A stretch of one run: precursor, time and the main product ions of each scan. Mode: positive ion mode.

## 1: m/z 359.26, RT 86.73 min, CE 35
341.27 ... 100
251.16 ... 18
265.37 ... 10
315.30 ... 9
247.24 ... 8
323.27 ... 5
296.36 ... 4
233.17 ... 4
197.04 ... 3
289.30 ... 3

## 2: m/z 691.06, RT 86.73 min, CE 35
673.39 ... 100
672.40 ... 100
655.53 ... 78
387.23 ... 73
323.10 ... 67
617.50 ... 61
393.11 ... 52
255.26 ... 52
618.61 ... 47
490.71 ... 41

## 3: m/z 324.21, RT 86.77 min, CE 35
268.16 ... 100
212.07 ... 3

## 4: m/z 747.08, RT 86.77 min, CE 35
728.70 ... 100
685.74 ... 90
673.50 ... 80
727.19 ... 67
504.58 ... 64
689.73 ... 60
407.37 ... 59
443.03 ... 56
417.70 ... 53
729.51 ... 46

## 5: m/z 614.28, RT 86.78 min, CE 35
597.03 ... 100
595.97 ... 52
518.92 ... 39
481.31 ... 36
595.34 ... 36
368.22 ... 33
525.56 ... 30
568.82 ... 27
203.05 ... 26
306.51 ... 24

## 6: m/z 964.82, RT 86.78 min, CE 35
946.42 ... 100
648.24 ... 69
728.47 ... 57
595.55 ... 51
920.76 ... 32
801.07 ... 31
876.31 ... 29
426.03 ... 27
425.23 ... 25
640.45 ... 22

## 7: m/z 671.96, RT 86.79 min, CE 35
653.56 ... 100
648.36 ... 25
635.49 ... 24
655.48 ... 22
567.06 ... 21
662.51 ... 21
417.82 ... 19
600.21 ... 16
335.33 ... 13
654.40 ... 12

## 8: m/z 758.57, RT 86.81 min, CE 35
495.34 ... 100
365.34 ... 68
406.39 ... 67
716.62 ... 52
503.23 ... 48
447.04 ... 47
703.93 ... 46
698.29 ... 46
729.49 ... 45
496.54 ... 45

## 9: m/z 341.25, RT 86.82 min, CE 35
325.23 ... 100
307.28 ... 7
247.25 ... 4
249.22 ... 3
301.29 ... 3
108.96 ... 3
273.03 ... 2

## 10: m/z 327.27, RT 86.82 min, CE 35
310.20 ... 100
282.32 ... 8
228.18 ... 5
250.41 ... 5
214.13 ... 5
292.35 ... 4
213.06 ... 4
128.96 ... 3
154.81 ... 2
299.91 ... 2

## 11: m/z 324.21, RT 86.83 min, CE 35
268.15 ... 100
211.97 ... 3

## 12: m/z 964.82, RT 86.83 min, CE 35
776.47 ... 100
783.33 ... 89
642.55 ... 60
601.15 ... 55
629.73 ... 42
889.67 ... 42
623.52 ... 40
701.43 ... 37
527.50 ... 32
634.03 ... 29

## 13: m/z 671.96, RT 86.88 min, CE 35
653.29 ... 100
613.31 ... 34
635.37 ... 29
663.43 ... 19
645.46 ... 17
396.96 ... 16
337.32 ... 16
455.48 ... 16
515.75 ... 15
625.53 ... 15

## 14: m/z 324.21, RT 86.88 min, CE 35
268.14 ... 100
212.04 ... 3

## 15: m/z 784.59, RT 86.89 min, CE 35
725.26 ... 100
520.60 ... 95
766.51 ... 81
672.19 ... 77
369.04 ... 74
767.60 ... 70
655.42 ... 64
593.30 ... 64
739.41 ... 63
727.43 ... 59

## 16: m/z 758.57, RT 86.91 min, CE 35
740.02 ... 100
722.70 ... 88
369.54 ... 80
415.42 ... 65
695.07 ... 62
694.47 ... 50
662.37 ... 46
494.29 ... 41
702.54 ... 39
740.73 ... 37

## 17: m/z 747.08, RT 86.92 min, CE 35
728.46 ... 100
729.43 ... 63
503.89 ... 36
441.33 ... 30
531.37 ... 26
243.07 ... 22
746.78 ... 21
714.84 ... 21
557.55 ... 20
280.92 ... 19

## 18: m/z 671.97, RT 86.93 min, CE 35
653.73 ... 100
653.06 ... 62
485.30 ... 50
496.19 ... 45
591.28 ... 41
379.36 ... 37
639.64 ... 34
654.59 ... 33
635.39 ... 33
212.83 ... 28

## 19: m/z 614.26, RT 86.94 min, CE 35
595.50 ... 100
597.51 ... 99
596.41 ... 85
251.21 ... 66
585.87 ... 59
404.90 ... 54
554.27 ... 52
547.51 ... 45
553.47 ... 45
572.27 ... 44

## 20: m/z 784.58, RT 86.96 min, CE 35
766.71 ... 100
479.50 ... 58
704.38 ... 53
756.48 ... 34
668.91 ... 32
723.02 ... 32
666.61 ... 27
671.63 ... 25
532.57 ... 25
601.30 ... 22

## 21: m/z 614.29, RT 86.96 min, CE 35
596.19 ... 100
567.44 ... 76
565.23 ... 50
596.98 ... 47
427.38 ... 39
553.43 ... 38
568.38 ... 35
582.38 ... 27
305.45 ... 26
570.22 ... 25

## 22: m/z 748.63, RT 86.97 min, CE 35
730.47 ... 100
495.48 ... 89
507.43 ... 70
392.12 ... 69
257.27 ... 68
731.19 ... 66
713.69 ... 65
729.72 ... 64
378.22 ... 58
646.19 ... 55

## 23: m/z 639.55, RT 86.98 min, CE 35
621.52 ... 100
389.32 ... 82
407.09 ... 31
205.11 ... 18
622.41 ... 18
579.39 ... 18
397.39 ... 15
603.66 ... 15
433.04 ... 15
369.44 ... 14

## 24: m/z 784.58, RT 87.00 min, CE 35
766.66 ... 100
693.92 ... 97
760.70 ... 88
738.15 ... 69
400.25 ... 59
745.79 ... 49
739.33 ... 46
649.16 ... 41
731.66 ... 40
566.29 ... 40

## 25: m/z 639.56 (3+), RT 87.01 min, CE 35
621.57 ... 100
389.31 ... 92
603.46 ... 45
371.35 ... 42
373.37 ... 34
597.61 ... 30
407.18 ... 28
253.18 ... 27
235.03 ... 26
323.07 ... 26

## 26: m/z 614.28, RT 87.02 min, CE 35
596.47 ... 100
567.70 ... 47
522.68 ... 23
434.07 ... 17
597.25 ... 16
555.51 ... 16
573.05 ... 15
533.43 ... 15
579.31 ... 15
391.32 ... 15

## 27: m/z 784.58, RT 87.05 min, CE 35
671.53 ... 100
766.22 ... 93
368.35 ... 87
307.57 ... 73
717.33 ... 67
504.49 ... 60
664.59 ... 51
677.38 ... 46
694.98 ... 46
580.68 ... 46

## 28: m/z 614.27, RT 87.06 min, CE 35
595.50 ... 100
567.74 ... 76
308.90 ... 67
578.50 ... 64
596.26 ... 61
381.16 ... 57
582.82 ... 50
597.33 ... 42
466.61 ... 42
585.35 ... 38

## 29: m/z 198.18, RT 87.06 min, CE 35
82.93 ... 100
96.84 ... 95
106.95 ... 71
80.86 ... 55
92.97 ... 46
68.93 ... 42
121.02 ... 41
99.84 ... 40
110.95 ... 39
94.93 ... 37

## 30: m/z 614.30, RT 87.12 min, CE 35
596.98 ... 100
595.95 ... 51
273.55 ... 43
579.01 ... 36
270.66 ... 29
547.23 ... 29
381.21 ... 26
524.39 ... 24
308.40 ... 24
500.14 ... 22

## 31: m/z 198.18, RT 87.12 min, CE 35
96.94 ... 100
82.99 ... 93
121.00 ... 59
94.91 ... 47
92.89 ... 47
68.95 ... 44
107.02 ... 43
80.95 ... 41
180.05 ... 32
110.91 ... 27

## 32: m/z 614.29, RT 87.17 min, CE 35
595.89 ... 100
596.97 ... 79
554.55 ... 59
573.21 ... 49
526.44 ... 44
484.42 ... 40
309.34 ... 39
493.55 ... 38
605.18 ... 36
579.37 ... 35

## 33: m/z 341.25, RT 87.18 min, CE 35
325.22 ... 100
307.15 ... 5
301.04 ... 5
108.94 ... 4
249.20 ... 3
247.29 ... 3
255.03 ... 3
123.02 ... 2

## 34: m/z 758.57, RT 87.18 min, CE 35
741.26 ... 100
705.93 ... 84
539.13 ... 41
448.57 ... 35
567.61 ... 35
712.92 ... 35
269.11 ... 33
447.30 ... 31
462.78 ... 30
503.26 ... 28

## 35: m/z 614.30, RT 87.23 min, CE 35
572.12 ... 100
567.45 ... 86
597.44 ... 78
287.04 ... 62
280.97 ... 60
568.51 ... 57
381.36 ... 55
307.56 ... 52
395.14 ... 43
573.05 ... 43

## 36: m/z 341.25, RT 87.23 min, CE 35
325.21 ... 100
307.25 ... 8
247.17 ... 3
297.15 ... 3
249.24 ... 2
301.14 ... 2
109.06 ... 2
123.04 ... 2

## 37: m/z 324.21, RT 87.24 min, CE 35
268.15 ... 100
212.11 ... 4

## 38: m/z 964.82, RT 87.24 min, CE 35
698.58 ... 100
628.45 ... 100
662.67 ... 79
460.08 ... 77
930.63 ... 72
900.43 ... 67
475.15 ... 66
636.28 ... 56
851.85 ... 53
945.86 ... 51

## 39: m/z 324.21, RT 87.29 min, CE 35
268.16 ... 100
212.07 ... 5

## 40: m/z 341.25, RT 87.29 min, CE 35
325.23 ... 100
307.29 ... 7
247.22 ... 4
108.95 ... 3

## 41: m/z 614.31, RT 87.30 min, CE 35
597.32 ... 100
596.44 ... 99
572.76 ... 87
354.18 ... 41
595.54 ... 38
567.66 ... 33
389.33 ... 32
543.33 ... 30
551.50 ... 27
568.47 ... 26

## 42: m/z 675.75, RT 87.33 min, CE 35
658.52 ... 100
644.57 ... 64
554.39 ... 56
206.93 ... 51
386.14 ... 42
603.16 ... 41
297.15 ... 40
643.17 ... 39
617.43 ... 39
240.88 ... 38

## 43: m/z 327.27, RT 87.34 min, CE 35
310.20 ... 100
282.21 ... 9
228.16 ... 5
250.21 ... 5
292.19 ... 5
214.05 ... 5
128.94 ... 3
249.23 ... 3
129.94 ... 3
227.09 ... 2

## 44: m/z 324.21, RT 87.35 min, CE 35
268.16 ... 100
212.02 ... 3

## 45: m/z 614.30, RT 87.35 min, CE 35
595.70 ... 100
596.62 ... 79
452.03 ... 71
351.31 ... 56
377.59 ... 53
567.67 ... 49
425.34 ... 46
568.54 ... 43
433.64 ... 41
523.71 ... 39

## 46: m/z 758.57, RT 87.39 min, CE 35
726.05 ... 100
484.41 ... 85
399.08 ... 72
730.67 ... 60
378.86 ... 49
365.55 ... 47
513.44 ... 47
696.36 ... 41
272.69 ... 38
699.15 ... 31

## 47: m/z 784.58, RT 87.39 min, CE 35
748.36 ... 100
477.15 ... 89
761.24 ... 76
758.24 ... 73
766.16 ... 69
363.43 ... 64
749.41 ... 60
484.98 ... 50
294.21 ... 45
740.14 ... 42

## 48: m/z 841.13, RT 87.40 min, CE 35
615.60 ... 100
728.85 ... 94
824.76 ... 63
531.32 ... 61
551.26 ... 60
437.37 ... 56
435.00 ... 54
707.41 ... 47
720.49 ... 44
411.67 ... 37

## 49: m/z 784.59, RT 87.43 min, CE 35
767.39 ... 100
741.45 ... 78
502.55 ... 73
766.15 ... 57
395.45 ... 55
504.26 ... 46
606.24 ... 38
612.63 ... 37
609.42 ... 37
726.64 ... 37

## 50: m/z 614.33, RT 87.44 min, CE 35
579.07 ... 100
597.20 ... 87
596.18 ... 75
573.05 ... 65
547.26 ... 59
288.59 ... 55
409.09 ... 49
283.23 ... 42
546.63 ... 41
287.05 ... 39

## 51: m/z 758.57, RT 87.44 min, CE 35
503.46 ... 100
749.97 ... 85
713.22 ... 81
629.24 ... 76
549.01 ... 68
723.63 ... 65
699.08 ... 52
597.43 ... 46
485.25 ... 42
729.32 ... 37

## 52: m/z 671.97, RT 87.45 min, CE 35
653.53 ... 100
625.44 ... 26
654.66 ... 23
540.96 ... 17
483.38 ... 16
635.24 ... 15
368.81 ... 15
567.38 ... 14
613.58 ... 14
463.51 ... 13

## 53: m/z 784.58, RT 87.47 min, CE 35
763.77 ... 100
766.28 ... 69
778.22 ... 62
640.70 ... 55
413.47 ... 47
754.58 ... 45
657.13 ... 40
589.89 ... 39
475.49 ... 33
654.35 ... 32

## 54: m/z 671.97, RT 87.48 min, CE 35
653.36 ... 100
411.50 ... 35
567.41 ... 34
265.07 ... 31
625.96 ... 23
641.11 ... 22
635.54 ... 21
341.25 ... 21
627.83 ... 20
369.53 ... 17

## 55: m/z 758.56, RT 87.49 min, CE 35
741.39 ... 100
397.35 ... 53
723.63 ... 50
401.20 ... 41
712.94 ... 40
409.75 ... 39
701.45 ... 37
569.05 ... 34
563.41 ... 31
688.60 ... 30

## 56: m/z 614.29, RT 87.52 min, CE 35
582.53 ... 100
595.58 ... 81
567.75 ... 65
596.62 ... 57
578.70 ... 47
556.30 ... 42
501.15 ... 42
552.45 ... 41
573.34 ... 40
310.31 ... 38

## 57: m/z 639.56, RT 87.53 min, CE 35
621.48 ... 100
389.26 ... 34
371.12 ... 30
581.58 ... 23
578.92 ... 21
369.25 ... 19
475.09 ... 19
407.01 ... 16
465.06 ... 15
551.82 ... 14

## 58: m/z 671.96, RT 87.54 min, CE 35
653.33 ... 100
654.22 ... 45
289.98 ... 31
441.30 ... 25
429.70 ... 22
373.39 ... 22
613.63 ... 21
439.42 ... 20
325.95 ... 20
469.49 ... 19

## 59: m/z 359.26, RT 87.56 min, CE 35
341.23 ... 100
251.26 ... 24
265.28 ... 12
271.09 ... 8
285.22 ... 7
323.39 ... 7
247.13 ... 6
315.51 ... 5
216.99 ... 3
313.19 ... 3

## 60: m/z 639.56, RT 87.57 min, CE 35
621.31 ... 100
389.30 ... 94
406.99 ... 42
387.30 ... 27
565.29 ... 24
449.46 ... 22
579.46 ... 19
451.10 ... 17
622.15 ... 15
339.25 ... 15

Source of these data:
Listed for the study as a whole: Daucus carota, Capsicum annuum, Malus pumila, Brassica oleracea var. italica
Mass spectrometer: LTQ-FT (Thermo Fisher Scientific)
This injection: isolate: KDRI2022_SE62_KP007; tissue: flesh of fruit; organism: Vitis sp.
Dataset: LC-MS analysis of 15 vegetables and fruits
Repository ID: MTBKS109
